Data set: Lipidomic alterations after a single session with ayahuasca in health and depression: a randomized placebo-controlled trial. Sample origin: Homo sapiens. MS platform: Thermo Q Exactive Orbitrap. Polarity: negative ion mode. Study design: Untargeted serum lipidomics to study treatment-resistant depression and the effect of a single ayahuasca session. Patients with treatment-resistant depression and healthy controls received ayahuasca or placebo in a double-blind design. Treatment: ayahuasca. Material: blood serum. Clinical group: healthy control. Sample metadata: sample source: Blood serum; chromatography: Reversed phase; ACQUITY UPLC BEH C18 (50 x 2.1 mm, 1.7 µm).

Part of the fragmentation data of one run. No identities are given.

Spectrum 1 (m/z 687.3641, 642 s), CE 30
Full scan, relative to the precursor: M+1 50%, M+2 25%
   mass/charge          Abund
       59.0135             24
       61.9883             96
      208.9763            175
      209.9761             33
      266.9643             21
      282.9951            372
      283.9955             87
      299.0265            999
      300.0271            247
      301.0047             38
      301.0287             27
      317.0366             24
      447.2424             40
      521.2611            157
      522.2623             64
      537.2928            887
      538.2944            407
      539.2916             79
      611.3130             64
      612.3120             52
      627.3425            516
      628.3448            313
      629.3451             80

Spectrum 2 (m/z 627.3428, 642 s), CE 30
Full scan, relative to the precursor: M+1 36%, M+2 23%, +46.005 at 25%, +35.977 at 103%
   mass/charge          Abund
       59.0138            344
       61.9883            179
      141.0166             46
      154.9471             22
      208.9763            226
      209.9765             25
      217.0030             90
      266.9626             35
      282.9953            426
      283.9948             94
      284.9925             20
      299.0266            999
      300.0271            224
      301.0046             42
      301.0279             31
      317.0371             35
      447.2419             62
      521.2615            189
      522.2621             93
      523.2582             21
      537.2928            878
      538.2943            407
      539.2916             84
      611.3108             80
      612.3189             37
      627.3430            266

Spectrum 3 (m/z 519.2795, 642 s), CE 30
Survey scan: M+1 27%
   mass/charge          Abund
       59.0138             51
       61.9883             58
       68.9957            370
      112.9856            999
      154.9473             30
      459.3299             24

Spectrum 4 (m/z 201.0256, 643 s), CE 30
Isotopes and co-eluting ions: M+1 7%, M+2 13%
   mass/charge          Abund
       59.0138            999
       60.0171             24
      157.0356             88
      159.0149             46
      160.9766             28
      174.9925             72
      199.1703             44
      201.0255            197

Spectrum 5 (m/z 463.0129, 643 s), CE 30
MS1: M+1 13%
   mass/charge          Abund
       59.0138            340
       61.9883             88
      174.9924             71
      217.0029            999
      218.0064             71
      299.0060             87

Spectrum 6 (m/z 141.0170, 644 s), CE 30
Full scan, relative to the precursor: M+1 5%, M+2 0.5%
   mass/charge          Abund
       59.0138            999
       60.0172             26

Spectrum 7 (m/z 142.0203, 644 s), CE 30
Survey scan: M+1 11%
   mass/charge          Abund
       59.0138            999
       60.0172             30

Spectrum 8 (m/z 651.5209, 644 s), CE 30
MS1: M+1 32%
   mass/charge          Abund
       59.0138            999
       61.9883             46

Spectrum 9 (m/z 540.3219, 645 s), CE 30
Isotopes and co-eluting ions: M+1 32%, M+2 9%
   mass/charge          Abund
       59.0138            876
       60.0171             50
       61.9883            999
      149.0092             20
      217.0031             46
      388.2777             23
      478.3275            131
      479.3264            123
      480.3271             45

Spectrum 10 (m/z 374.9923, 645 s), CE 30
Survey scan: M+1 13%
   mass/charge          Abund
       59.0138            342
       61.9883             26
      174.9924            174
      217.0029            999
      218.0063             77
      226.9870             37
      232.9242             25
      254.9070             24
      274.8806             72
      292.8917             42
      314.8735            110
      315.8726             23
      374.9916             38

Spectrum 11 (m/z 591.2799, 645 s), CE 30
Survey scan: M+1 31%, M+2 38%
   mass/charge          Abund
       59.0138             79
       61.9883            117
       68.9957            397
      112.9856            999
      141.0166             20
      226.9868             49
      465.2539             32
      555.3022             24

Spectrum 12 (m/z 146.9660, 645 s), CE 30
   mass/charge          Abund
       59.0138             35
       61.9883            999
